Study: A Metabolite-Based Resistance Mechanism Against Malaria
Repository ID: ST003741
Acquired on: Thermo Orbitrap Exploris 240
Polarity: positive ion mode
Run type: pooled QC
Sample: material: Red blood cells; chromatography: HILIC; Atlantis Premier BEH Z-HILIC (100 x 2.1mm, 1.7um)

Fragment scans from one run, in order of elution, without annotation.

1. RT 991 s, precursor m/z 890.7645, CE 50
{"mzs": [400.1617, 441.1972, 467.1888, 476.2543, 527.7990, 553.3098, 623.3435, 637.3316, 654.3632, 655.3612, 656.3706, 708.3795, 749.4322, 767.4478, 768.4478, 769.4578, 820.4810, 829.4608, 852.4507, 866.5115, 876.2300, 890.7728], "intensities": [337, 366, 514, 298, 444, 528, 322, 535, 955, 349, 326, 297, 403, 999, 426, 319, 586, 327, 380, 578, 320, 520]}

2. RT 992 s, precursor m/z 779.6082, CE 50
{"mzs": [460.3296], "intensities": [999]}

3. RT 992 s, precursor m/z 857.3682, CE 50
{"mzs": [466.8847, 710.1594, 789.9801, 790.4811, 854.0019], "intensities": [552, 653, 611, 999, 647]}

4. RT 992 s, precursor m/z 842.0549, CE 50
{"mzs": [654.3589, 706.3914, 750.4325, 768.4407], "intensities": [999, 724, 748, 688]}

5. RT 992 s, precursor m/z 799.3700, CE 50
{"mzs": [508.4508, 553.3118, 654.3600, 767.4475], "intensities": [491, 512, 999, 891]}

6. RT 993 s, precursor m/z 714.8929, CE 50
{"mzs": [447.5489, 448.5889, 480.5580, 486.2162, 489.2226, 531.0949, 540.2814, 553.5816, 573.0285, 579.6865, 585.4134, 588.1866, 595.5240, 599.0364, 667.3984], "intensities": [709, 966, 733, 855, 790, 723, 999, 783, 829, 879, 752, 891, 711, 970, 725]}

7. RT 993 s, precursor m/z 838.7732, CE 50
{"mzs": [110.0713, 120.0807, 129.1022, 208.7253, 320.6449], "intensities": [999, 338, 339, 262, 266]}

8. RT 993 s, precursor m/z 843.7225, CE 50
{"mzs": [654.3554, 767.4384], "intensities": [999, 894]}

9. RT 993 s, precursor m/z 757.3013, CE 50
{"mzs": [654.3517], "intensities": [999]}

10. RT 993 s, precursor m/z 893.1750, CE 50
{"mzs": [654.3560, 820.4744], "intensities": [999, 719]}

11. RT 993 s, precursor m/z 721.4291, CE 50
{"mzs": [2291.9058, 2451.4304, 2748.8982], "intensities": [869, 999, 987]}

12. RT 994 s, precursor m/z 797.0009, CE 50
{"mzs": [405.2250, 459.2638, 494.2723, 553.3143, 608.1284, 654.3600, 670.3763, 727.4030, 767.4430, 768.4555, 772.4017, 791.9209], "intensities": [280, 217, 250, 350, 509, 747, 326, 288, 999, 399, 353, 395]}

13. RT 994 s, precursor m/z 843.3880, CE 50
{"mzs": [538.2198, 654.3552, 767.4524], "intensities": [436, 543, 999]}

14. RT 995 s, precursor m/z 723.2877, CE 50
{"mzs": [722.4239, 802.4050, 1822.0959], "intensities": [944, 999, 969]}

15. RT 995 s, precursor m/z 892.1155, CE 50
{"mzs": [497.2021, 614.8221], "intensities": [999, 987]}

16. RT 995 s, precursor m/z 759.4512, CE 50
{"mzs": [594.6254, 732.1451], "intensities": [863, 999]}

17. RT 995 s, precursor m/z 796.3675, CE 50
{"mzs": [406.1454, 406.5699, 419.0011, 440.7214, 464.5999, 490.3880, 511.6771, 521.9680, 531.6611, 551.1086, 552.6675, 654.3547, 671.0331, 674.3315, 730.4222, 749.9673], "intensities": [750, 673, 624, 792, 804, 786, 818, 801, 919, 999, 736, 875, 752, 953, 937, 784]}

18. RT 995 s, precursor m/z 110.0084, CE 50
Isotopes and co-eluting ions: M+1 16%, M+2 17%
{"mzs": [44.3742, 47.0781, 73.4906], "intensities": [896, 865, 999]}

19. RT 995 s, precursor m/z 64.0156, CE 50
{"mzs": [52.4932, 55.7760, 60.2333], "intensities": [999, 910, 987]}

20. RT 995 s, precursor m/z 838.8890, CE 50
{"mzs": [110.0709, 120.0805, 129.1021, 305.3474], "intensities": [999, 399, 441, 217]}

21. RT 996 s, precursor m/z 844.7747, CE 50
{"mzs": [843.5041, 2806.4116], "intensities": [999, 857]}

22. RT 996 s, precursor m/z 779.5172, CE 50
{"mzs": [424.0709, 428.8492, 430.0953, 431.1075, 447.8213, 482.9438, 511.4277, 544.1724, 553.0914, 576.9701, 639.1360, 657.5505, 699.8067, 725.9186], "intensities": [723, 748, 907, 719, 674, 799, 889, 811, 869, 949, 974, 938, 893, 999]}

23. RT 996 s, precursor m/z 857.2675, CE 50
{"mzs": [575.7989, 725.9319, 854.0018], "intensities": [578, 999, 834]}

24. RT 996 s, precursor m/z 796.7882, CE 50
{"mzs": [412.2198, 476.9100, 621.3456, 654.3577, 767.4446], "intensities": [463, 436, 668, 999, 809]}

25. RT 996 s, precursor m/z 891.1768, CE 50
{"mzs": [467.1911, 524.2495, 553.3055, 591.3077, 621.3459, 622.3379, 637.3395, 654.3578, 655.3603, 664.3563, 693.3575, 749.4470, 767.4484, 768.4449, 772.4266, 777.9404, 839.4386, 865.0850], "intensities": [366, 380, 514, 315, 380, 301, 670, 999, 571, 362, 305, 523, 921, 535, 491, 334, 343, 386]}

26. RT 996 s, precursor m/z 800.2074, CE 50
{"mzs": [491.2643], "intensities": [999]}

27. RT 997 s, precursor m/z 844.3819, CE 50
{"mzs": [588.3369, 767.4509], "intensities": [986, 999]}

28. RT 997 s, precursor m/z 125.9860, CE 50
{"mzs": [40.4064, 59.1598, 103.0284, 108.0445], "intensities": [439, 417, 384, 999]}

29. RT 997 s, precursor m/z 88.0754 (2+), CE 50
{"mzs": [43.0179, 45.2265, 51.9278, 65.6828, 66.1647, 70.0651, 71.0492, 80.9088, 88.0757, 94.7638], "intensities": [223, 97, 92, 82, 92, 577, 86, 108, 999, 103]}

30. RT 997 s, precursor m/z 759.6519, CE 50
{"mzs": [758.1042], "intensities": [999]}

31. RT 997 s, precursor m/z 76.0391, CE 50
{"mzs": [54.5109, 64.4289, 76.0393], "intensities": [519, 460, 999]}

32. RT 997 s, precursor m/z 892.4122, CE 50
{"mzs": [592.3213, 593.3257, 654.3560, 767.4476, 883.0808], "intensities": [771, 832, 999, 895, 675]}

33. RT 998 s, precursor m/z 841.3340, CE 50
{"mzs": [467.1853, 476.2590, 524.2406, 538.2257, 553.3066, 606.9972, 610.3135, 654.3587, 655.3608, 656.3747, 671.6128, 687.7616, 708.3602, 728.8896, 729.4062, 749.4470, 767.4457, 768.4442, 772.4230, 773.3932, 808.4316, 820.4708], "intensities": [313, 255, 322, 328, 556, 270, 275, 977, 434, 316, 290, 243, 239, 239, 280, 447, 999, 504, 259, 267, 281, 315]}

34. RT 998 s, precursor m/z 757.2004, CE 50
{"mzs": [654.3659, 689.3414], "intensities": [999, 845]}

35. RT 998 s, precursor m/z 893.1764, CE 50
{"mzs": [767.4550, 768.4602, 866.5013], "intensities": [999, 681, 699]}

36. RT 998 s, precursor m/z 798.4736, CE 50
{"mzs": [798.1195, 852.4420, 1054.6102, 2123.6543, 5877.6426], "intensities": [851, 895, 749, 773, 999]}

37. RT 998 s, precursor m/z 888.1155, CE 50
{"mzs": [110.0713, 120.0814, 129.1020, 213.2580, 631.0770], "intensities": [999, 357, 528, 296, 320]}

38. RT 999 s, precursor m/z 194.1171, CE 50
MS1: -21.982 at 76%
{"mzs": [58.0650, 107.0494, 135.0437, 147.9292, 194.1176], "intensities": [218, 253, 999, 86, 563]}

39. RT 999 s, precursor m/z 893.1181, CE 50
{"mzs": [602.5624, 654.3552, 659.5706, 767.4458, 868.1085], "intensities": [404, 999, 459, 442, 476]}

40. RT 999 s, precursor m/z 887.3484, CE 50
{"mzs": [110.0714, 120.0806, 129.1022, 132.1237], "intensities": [999, 252, 313, 232]}

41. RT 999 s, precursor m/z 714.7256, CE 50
{"mzs": [894.5024, 2787.2227], "intensities": [999, 992]}

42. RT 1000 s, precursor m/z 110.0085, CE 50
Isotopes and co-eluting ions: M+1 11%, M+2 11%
{"mzs": [40.8825, 42.7018, 59.7981, 70.1944, 86.9927, 104.4372], "intensities": [672, 829, 834, 788, 999, 744]}

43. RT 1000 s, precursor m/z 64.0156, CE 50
{"mzs": [45.4122], "intensities": [999]}

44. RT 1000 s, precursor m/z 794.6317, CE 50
{"mzs": [84.0806, 110.0714, 136.0757, 149.0415, 265.9526, 731.3807], "intensities": [934, 999, 556, 515, 537, 528]}

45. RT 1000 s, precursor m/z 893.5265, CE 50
{"mzs": [767.4457], "intensities": [999]}

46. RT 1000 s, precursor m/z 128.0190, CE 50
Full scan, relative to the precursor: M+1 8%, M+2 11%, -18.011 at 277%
{"mzs": [57.7108, 82.0652, 92.5318], "intensities": [316, 999, 254]}

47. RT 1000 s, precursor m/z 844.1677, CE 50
{"mzs": [502.2309, 654.3524, 768.4471], "intensities": [786, 999, 969]}

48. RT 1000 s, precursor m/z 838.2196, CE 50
{"mzs": [110.0713, 157.0585, 158.9533, 363.2474], "intensities": [999, 287, 277, 284]}

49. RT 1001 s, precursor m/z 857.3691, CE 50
{"mzs": [425.7219, 789.9841, 804.7011], "intensities": [632, 999, 749]}

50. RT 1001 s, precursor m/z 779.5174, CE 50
{"mzs": [756.0091], "intensities": [999]}

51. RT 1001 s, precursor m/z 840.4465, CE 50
{"mzs": [477.7502, 488.7527, 835.8322], "intensities": [817, 814, 999]}

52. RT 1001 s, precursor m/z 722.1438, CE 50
{"mzs": [84.0807, 86.0965, 99.1118, 109.9305, 110.0714, 129.1024, 136.0769, 146.9213, 365.3449, 368.7181, 387.7057, 427.1568, 559.7357], "intensities": [999, 728, 253, 289, 930, 437, 275, 288, 280, 269, 314, 328, 267]}

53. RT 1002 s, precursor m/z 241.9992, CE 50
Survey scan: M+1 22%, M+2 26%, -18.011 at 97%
{"mzs": [64.2740, 65.2790, 76.7678, 82.4156, 85.8056, 193.9131, 218.9840], "intensities": [549, 516, 606, 535, 676, 534, 999]}

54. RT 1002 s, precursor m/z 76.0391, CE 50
{"mzs": [40.8293, 47.6643, 61.7303, 76.0393], "intensities": [483, 500, 514, 999]}

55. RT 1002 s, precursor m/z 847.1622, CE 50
{"mzs": [1015.7590, 1463.7385], "intensities": [999, 999]}

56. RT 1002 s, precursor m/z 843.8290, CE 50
{"mzs": [447.2470, 559.2637, 656.4688, 685.3641, 767.4492], "intensities": [801, 999, 982, 990, 945]}

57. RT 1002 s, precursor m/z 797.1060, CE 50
{"mzs": [654.3594, 788.4133], "intensities": [999, 650]}

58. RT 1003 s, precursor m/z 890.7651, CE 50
{"mzs": [445.2077, 553.3033, 654.3559, 655.3713, 749.4263, 767.4529, 768.4394, 781.4399, 795.4030, 806.4310, 830.2902, 886.5150], "intensities": [469, 442, 579, 443, 468, 999, 415, 493, 464, 419, 445, 424]}

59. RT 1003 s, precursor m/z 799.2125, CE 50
{"mzs": [514.5677, 654.3588], "intensities": [999, 979]}

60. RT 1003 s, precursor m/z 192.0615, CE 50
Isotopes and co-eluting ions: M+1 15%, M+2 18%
{"mzs": [79.0205, 138.2297, 150.9623], "intensities": [903, 999, 841]}
